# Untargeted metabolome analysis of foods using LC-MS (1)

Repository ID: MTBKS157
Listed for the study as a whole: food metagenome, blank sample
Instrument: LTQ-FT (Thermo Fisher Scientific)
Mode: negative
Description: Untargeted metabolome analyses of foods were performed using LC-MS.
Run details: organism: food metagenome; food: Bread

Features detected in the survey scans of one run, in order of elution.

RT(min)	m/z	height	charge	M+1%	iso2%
12.70	743.181	8.1e3	-	-	-
12.70	1187.354	7.7e3	-	-	-
12.74	891.193	3.4e4	1	30	24
12.74	449.107	2.9e4	1	16	-
12.74	379.101	2.3e4	-	-	-
12.74	981.226	2.3e4	1	38	-
12.74	809.234	1.5e4	1	35	-
12.74	209.067	9.9e3	-	-	-
12.74	587.076	9.4e3	-	-	-
12.74	225.062	9.2e3	-	-	-
12.74	1215.384	8.4e3	1	69	-
12.74	867.193	8.2e3	-	-	-
12.74	949.151	6.5e3	-	-	-
12.78	525.076	3.8e4	1	14	34
12.78	305.064	3.4e4	1	8	-
12.78	791.223	2.9e4	1	26	-
12.78	615.107	2.7e4	-	-	-
12.78	729.139	2.2e4	1	25	23
12.78	643.149	1.9e4	-	-	-
12.78	583.035	1.4e4	-	-	-
12.78	453.055	1.3e4	-	-	-
12.78	209.067	1.2e4	-	-	-
12.78	1013.299	1.2e4	1	35	-
12.78	363.023	1.0e4	-	-	-
12.78	819.171	9.3e3	-	-	-
12.78	551.184	9.2e3	-	-	-
12.78	593.126	9.1e3	-	-	-
12.78	585.032	8.7e3	-	-	-
12.78	673.066	8.4e3	-	-	-
12.78	849.182	8.3e3	-	-	-
12.78	272.991	7.3e3	-	-	-
12.78	1039.184	6.9e3	-	-	-
12.78	251.009	6.6e3	-	-	-
12.82	591.178	4.1e4	1	24	-
12.82	639.108	3.8e4	1	23	70
12.82	713.192	3.6e4	1	31	28
12.82	953.277	1.9e4	1	39	-
12.82	687.129	1.7e4	-	-	-
12.82	803.223	1.4e4	1	72	-
12.82	405.117	9.7e3	-	-	-
12.82	1381.065	8.2e3	-	-	-
12.82	611.160	6.9e3	-	-	-
12.85	541.154	1.7e4	-	-	-
12.85	627.191	1.2e4	-	-	-
12.85	921.204	1.0e4	1	31	70
12.85	827.268	9.0e3	-	-	-
12.85	649.137	8.6e3	-	-	-
12.89	537.160	4.5e4	1	22	27
12.89	547.189	1.2e4	-	-	-
12.89	703.207	9.2e3	-	-	-
12.89	1111.291	7.4e3	-	-	-
12.93	845.235	3.8e4	1	31	25
12.93	1053.331	2.6e4	1	54	32
12.93	583.165	1.5e4	1	18	-
12.93	607.126	1.2e4	1	22	28
12.93	361.091	1.2e4	-	-	-
12.93	1063.360	8.3e3	1	36	-
12.93	655.056	8.1e3	-	-	-
12.93	595.118	7.4e3	-	-	-
12.97	549.168	3.2e4	1	24	-
13.04	445.073	1.1e4	-	-	-
13.04	508.109	6.6e3	-	-	-
13.08	977.278	2.9e4	1	35	22
13.12	711.221	1.7e4	1	30	-
13.15	901.306	2.9e4	1	35	15
13.15	339.046	1.8e4	-	-	-
13.15	785.257	1.2e4	-	-	-
13.15	949.235	1.1e4	-	-	-
13.15	344.110	1.0e4	-	-	-
13.15	787.252	9.1e3	-	-	-
13.15	951.233	6.8e3	-	-	-
13.15	605.194	6.7e3	-	-	-
13.15	341.044	6.4e3	-	-	-
13.19	1025.298	4.5e4	1	43	31
13.19	700.126	3.9e4	1	18	64
13.19	1109.320	3.4e4	1	42	38
13.19	888.286	2.5e4	-	-	-
13.19	732.198	1.8e4	-	-	-
13.19	704.167	1.8e4	-	-	-
13.19	324.095	1.6e4	-	-	-
13.19	681.163	1.3e4	-	-	-
13.19	664.149	1.2e4	-	-	-
13.19	984.285	9.6e3	-	-	-
13.19	674.178	8.5e3	-	-	-
13.19	1119.349	8.4e3	1	45	-
13.19	710.155	8.2e3	-	-	-
13.19	873.274	7.7e3	-	-	-
13.19	535.152	7.5e3	-	-	-
13.23	1035.327	1.6e4	1	35	-
13.23	525.158	1.2e4	-	-	-
13.23	1083.258	8.6e3	1	46	60
13.23	383.114	7.8e3	-	-	-
13.27	1241.363	2.1e4	1	42	-
13.27	621.155	2.0e4	-	-	-
13.27	585.179	1.9e4	-	-	-
13.27	651.134	8.3e3	-	-	-
13.27	301.021	8.2e3	-	-	-
13.27	479.052	7.6e3	-	-	-
13.27	263.077	6.4e3	-	-	-
13.29	789.242	3.7e4	-	-	-
13.29	1127.331	3.6e4	1	45	-
13.29	429.125	3.5e4	-	-	-
13.29	957.296	3.2e4	1	36	-
13.29	649.137	3.1e4	-	-	-
13.29	923.267	2.7e4	-	-	-
13.29	643.149	2.6e4	-	-	-
13.29	663.166	2.3e4	-	-	-
13.29	671.181	2.1e4	-	-	-
13.29	1215.382	2.1e4	-	-	-
13.29	659.166	1.9e4	-	-	-
13.29	487.132	1.6e4	-	-	-
13.29	383.120	1.5e4	-	-	-
13.29	477.055	1.2e4	-	-	-
13.29	485.082	1.2e4	-	-	-
13.29	1005.226	1.0e4	-	-	-
13.29	911.291	9.8e3	-	-	-
13.29	487.084	9.4e3	-	-	-
13.29	761.214	9.4e3	-	-	-
13.29	481.097	8.7e3	-	-	-
13.29	697.067	8.4e3	-	-	-
13.29	665.168	8.3e3	-	-	-
13.29	179.056	8.1e3	-	-	-
13.29	485.152	8.0e3	-	-	-
13.29	621.188	7.8e3	-	-	-
13.29	925.266	7.7e3	-	-	-
13.29	346.056	6.5e3	-	-	-
13.33	1187.352	2.3e4	1	52	-
13.33	869.210	2.3e4	-	-	-
13.33	690.574	1.6e4	-	-	-
13.33	613.845	1.5e4	-	-	-
13.33	789.223	1.2e4	-	-	-
13.33	665.145	1.1e4	-	-	-
13.33	1349.408	1.1e4	-	-	-
13.33	759.181	7.1e3	-	-	-
13.33	424.971	7.1e3	-	-	-
13.33	1067.310	6.9e3	-	-	-
13.36	637.184	3.6e4	1	26	-
13.36	765.231	3.0e4	-	-	-
13.36	517.141	3.0e4	-	-	-
13.36	305.018	2.4e4	-	-	-
13.36	452.141	2.3e4	-	-	-
13.36	799.237	2.2e4	-	-	-
13.36	795.242	2.1e4	1	23	-
13.36	989.322	2.0e4	-	-	-
13.36	737.200	1.8e4	-	-	-
13.36	475.131	1.8e4	-	-	-
13.36	578.159	1.7e4	-	-	-
13.36	628.058	1.3e4	-	-	-
13.36	1331.396	1.2e4	-	-	-
13.36	1163.339	1.1e4	-	-	-
13.36	424.977	8.2e3	-	-	-
13.36	552.460	8.0e3	-	-	-
13.36	597.128	8.0e3	-	-	-
13.40	1325.392	4.1e4	-	-	-
13.40	531.193	3.8e4	1	15	-
13.40	290.088	3.7e4	-	-	-
13.40	573.180	3.5e4	-	-	-
13.40	843.105	3.5e4	-	-	-
13.40	785.213	3.4e4	1	49	42
13.40	739.251	3.4e4	1	32	-
13.40	885.275	3.2e4	-	-	-
13.40	627.132	3.1e4	-	-	-
13.40	962.256	3.0e4	-	-	-
13.40	822.289	3.0e4	-	-	-
13.40	690.561	2.9e4	-	-	-
13.40	964.835	2.8e4	-	-	-
13.40	614.743	2.8e4	-	-	-
13.40	613.833	2.7e4	-	-	-
13.40	517.721	2.7e4	-	-	-
13.40	603.178	2.6e4	-	-	-
13.40	959.691	2.6e4	-	-	-
13.40	441.125	2.5e4	-	-	-
13.40	612.651	2.4e4	-	-	-
13.40	750.210	2.3e4	-	-	-
13.40	588.110	2.2e4	-	-	-
13.40	1269.394	2.2e4	-	-	-
13.40	563.836	2.2e4	-	-	-
13.40	660.235	2.1e4	-	-	-
13.40	748.650	2.0e4	-	-	-
13.40	344.040	2.0e4	-	-	-
13.40	763.215	2.0e4	-	-	-
13.40	967.427	2.0e4	-	-	-
13.40	673.227	1.9e4	-	-	-
13.40	677.025	1.7e4	-	-	-
13.40	527.023	1.7e4	-	-	-
13.40	693.246	1.6e4	-	-	-
13.40	721.204	1.6e4	-	-	-
13.40	841.135	1.6e4	-	-	-
13.40	520.716	1.5e4	-	-	-
13.40	837.222	1.5e4	-	-	-
13.40	394.612	1.5e4	-	-	-
13.40	377.953	1.4e4	-	-	-
13.40	1103.316	1.4e4	-	-	-
13.40	483.074	1.4e4	-	-	-
13.40	839.175	1.3e4	-	-	-
13.40	674.488	1.3e4	-	-	-
13.40	520.465	1.2e4	-	-	-
13.40	562.076	1.2e4	-	-	-
13.40	482.103	1.2e4	-	-	-
13.40	502.231	1.2e4	-	-	-
